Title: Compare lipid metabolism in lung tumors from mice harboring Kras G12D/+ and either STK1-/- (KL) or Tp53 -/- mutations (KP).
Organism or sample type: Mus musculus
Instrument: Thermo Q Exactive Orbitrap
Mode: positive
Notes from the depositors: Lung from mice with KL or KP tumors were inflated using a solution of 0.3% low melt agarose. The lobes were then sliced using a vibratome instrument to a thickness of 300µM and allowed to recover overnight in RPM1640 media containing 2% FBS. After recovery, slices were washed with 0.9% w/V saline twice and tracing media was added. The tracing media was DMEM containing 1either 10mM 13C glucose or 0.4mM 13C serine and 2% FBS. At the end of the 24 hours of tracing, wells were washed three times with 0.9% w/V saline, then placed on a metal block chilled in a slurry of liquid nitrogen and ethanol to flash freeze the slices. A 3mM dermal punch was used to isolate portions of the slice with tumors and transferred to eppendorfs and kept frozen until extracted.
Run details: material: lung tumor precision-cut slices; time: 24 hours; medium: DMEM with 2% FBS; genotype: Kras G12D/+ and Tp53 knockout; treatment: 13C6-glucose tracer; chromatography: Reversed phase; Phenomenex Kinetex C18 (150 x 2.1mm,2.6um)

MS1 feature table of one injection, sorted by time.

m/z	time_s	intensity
788.558	729	1.1e6
677.532	729	9.5e5
773.587	729	6.5e6
1497.228	729	2.4e6
1514.096	729	1.9e6
1438.122	729	1.5e6
607.509	729	1.3e6
1506.089	729	1.0e6
795.599	730	3.8e6
1490.095	730	4.5e6
1479.153	730	3.7e6
1532.145	730	2.1e6
676.528	730	1.4e6
1480.070	730	7.6e5
695.532	731	3.5e6
1511.165	731	9.1e5
754.538	732	5.7e6
583.508	732	5.2e6
1416.043	732	2.2e6
1535.162	732	1.5e6
1440.135	732	9.3e5
1424.048	732	6.7e6
816.590	732	6.4e6
746.509	732	4.8e6
1434.091	732	3.3e6
1492.104	732	3.1e6
1480.156	732	2.4e6
1467.103	732	2.0e6
551.503	732	9.8e5
1456.074	732	7.3e5
1527.152	733	5.9e6
1508.105	733	3.4e6
730.538	733	2.8e6
1498.063	733	2.3e6
692.559	733	9.9e5
706.518	733	9.7e5
722.511	733	8.6e5
559.508	733	7.4e5
706.575	733	7.1e6
669.334	733	2.4e6
994.786	733	1.3e6
552.562	733	7.0e5
1505.164	734	7.3e6
1464.114	734	3.0e6
822.600	734	1.5e6
894.754	734	9.2e5
748.602	734	7.5e5
1451.064	734	6.9e6
553.568	734	6.0e6
571.579	734	5.5e6
585.524	734	2.0e6
754.557	734	1.9e6
1427.064	734	1.5e6
1442.058	735	4.3e6
546.524	735	3.7e6
1552.167	735	3.0e6
778.644	735	2.0e6
1418.055	735	1.3e6
909.801	735	1.2e6
825.610	735	8.1e5
769.613	735	6.0e6
785.577	735	5.6e6
1506.163	735	3.8e6
564.535	735	3.0e6
1534.119	735	2.4e6
1465.121	735	1.6e6
1579.186	735	1.3e6
1456.115	735	1.2e6
791.686	735	9.1e5
1206.792	735	6.7e5
772.624	736	6.4e6
770.617	736	4.9e6
1481.125	736	4.3e6
1490.135	736	3.7e6
1534.198	736	1.2e6
798.541	736	9.3e5
785.668	736	8.8e5
1478.116	736	7.0e6
777.641	736	5.0e6
1443.062	736	3.8e6
747.598	736	3.1e6
779.647	736	2.1e6
1501.082	736	1.7e6
1492.136	736	1.5e6
1454.104	736	1.1e6
1471.088	736	1.1e6
1581.198	736	1.1e6
586.527	736	9.5e5
1536.219	736	8.1e5
1510.121	737	6.3e6
577.519	737	3.4e6
1476.075	737	2.9e6
1514.135	737	2.5e6
780.553	737	1.1e6
705.553	737	9.9e5
1468.076	737	2.3e6
1436.067	737	1.7e6
840.575	737	1.2e6
1578.184	737	9.2e5
861.620	737	8.5e5
